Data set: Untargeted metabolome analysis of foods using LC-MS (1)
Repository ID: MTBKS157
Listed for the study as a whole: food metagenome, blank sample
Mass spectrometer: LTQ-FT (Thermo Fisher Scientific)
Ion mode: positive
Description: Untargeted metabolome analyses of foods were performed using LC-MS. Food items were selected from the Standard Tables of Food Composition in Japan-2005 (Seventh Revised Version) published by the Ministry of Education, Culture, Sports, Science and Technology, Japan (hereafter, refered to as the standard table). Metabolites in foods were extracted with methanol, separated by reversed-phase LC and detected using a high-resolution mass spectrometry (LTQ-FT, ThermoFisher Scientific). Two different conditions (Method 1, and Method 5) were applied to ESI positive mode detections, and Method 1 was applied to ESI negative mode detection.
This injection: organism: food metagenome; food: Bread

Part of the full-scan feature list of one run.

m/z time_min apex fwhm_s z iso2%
822.600 102.26 3.9e4 56 1 -
865.771 102.26 3.4e4 146 - -
840.614 102.26 3.1e4 25 1 -
750.202 102.26 2.6e4 54 - -
757.587 102.26 2.3e4 30 - -
702.542 102.26 2.1e4 41 - -
561.192 102.26 1.7e4 83 - -
837.752 102.26 1.6e4 40 - -
606.477 102.26 1.3e4 28 - -
888.646 102.32 1.1e5 69 1 -
664.423 102.32 1.0e5 16 1 -
1015.862 102.32 9.5e4 19 1 33
1250.151 102.32 9.4e4 19 1 64
703.435 102.32 7.1e4 12 1 -
1094.858 102.32 7.0e4 19 1 -
951.841 102.32 6.0e4 19 1 -
696.575 102.32 5.5e4 35 1 -
812.734 102.32 5.2e4 69 1 -
427.353 102.32 3.1e4 12 - -
717.451 102.32 3.0e4 16 - -
615.375 102.32 2.5e4 19 - -
297.243 102.32 2.4e4 16 - -
701.539 102.32 2.3e4 16 - -
599.508 102.32 2.2e4 24 - -
796.703 102.32 2.1e4 36 - -
773.586 102.32 1.8e4 28 - -
675.517 102.32 1.8e4 56 - -
748.643 102.32 1.8e4 37 - -
645.476 102.32 1.5e4 85 - -
637.538 102.32 1.4e4 25 - -
693.516 102.32 1.4e4 48 - -
872.625 102.32 1.4e4 40 - -
832.618 102.32 1.2e4 47 - -
408.276 102.32 1.2e4 22 - -
518.832 102.32 1.1e4 44 - -
281.247 102.32 1.1e4 21 - -
253.087 102.32 8.9e3 38 - -
838.752 102.37 9.8e4 101 1 17
698.586 102.37 9.6e4 30 - -
655.551 102.37 9.3e4 62 1 17
653.581 102.37 8.1e4 22 1 -
644.593 102.37 7.0e4 26 1 -
267.268 102.37 6.0e4 16 - -
821.726 102.37 4.5e4 90 - -
677.530 102.37 4.3e4 39 1 -
413.379 102.37 3.5e4 19 - -
681.565 102.37 3.5e4 78 - -
664.661 102.37 3.0e4 34 - -
844.583 102.37 2.9e4 64 1 -
893.604 102.37 2.9e4 86 1 -
728.497 102.37 2.9e4 25 - -
1128.719 102.37 2.4e4 16 - -
1120.885 102.37 2.4e4 25 1 -
624.202 102.37 2.3e4 28 - -
824.539 102.37 1.9e4 22 - -
843.705 102.37 1.8e4 51 - -
610.561 102.37 1.7e4 55 - -
573.494 102.37 1.6e4 19 - -
836.735 102.37 1.6e4 45 - -
805.576 102.37 1.4e4 24 - -
680.509 102.37 1.1e4 31 - -
839.161 102.37 1.1e4 22 - -
825.751 102.37 1.0e4 17 - -
864.768 102.41 5.5e4 104 - -
848.611 102.41 5.4e4 45 1 -
800.630 102.41 5.1e4 58 1 -
610.185 102.41 4.4e4 28 1 38
847.749 102.41 2.2e4 22 - -
723.591 102.41 2.0e4 94 - -
692.534 102.41 1.6e4 14 - -
795.561 102.41 1.3e4 25 - -
422.294 102.41 1.3e4 61 - -
740.606 102.41 1.2e4 22 - -
483.719 102.41 1.2e4 14 - -
549.487 102.41 1.2e4 36 - -
965.867 102.46 4.4e4 11 - -
777.543 102.46 2.4e4 38 - -
941.675 102.46 1.8e4 58 - -
675.747 102.46 1.7e4 114 - -
742.623 102.46 1.1e4 46 - -
613.484 102.51 8.7e4 31 - -
974.645 102.51 4.5e4 45 - -
937.584 102.51 3.9e4 34 1 -
952.576 102.51 1.6e4 29 - -
1450.918 102.51 1.1e4 15 - -
791.534 102.56 3.6e4 28 - -
357.300 102.56 3.5e4 19 - -
339.289 102.56 3.1e4 15 - -
993.546 102.56 2.1e4 45 - -
977.582 102.60 8.4e4 31 1 -
953.584 102.60 7.4e4 24 1 25
984.630 102.60 6.2e4 21 1 -
976.560 102.60 3.4e4 16 - -
687.480 102.60 3.1e4 35 - -
804.483 102.60 1.4e4 58 - -
730.549 102.60 1.4e4 24 - -
831.514 102.60 1.3e4 28 - -
847.057 102.60 1.1e4 51 - -
547.398 102.60 8.5e3 23 - -
986.644 102.66 7.4e4 33 1 -
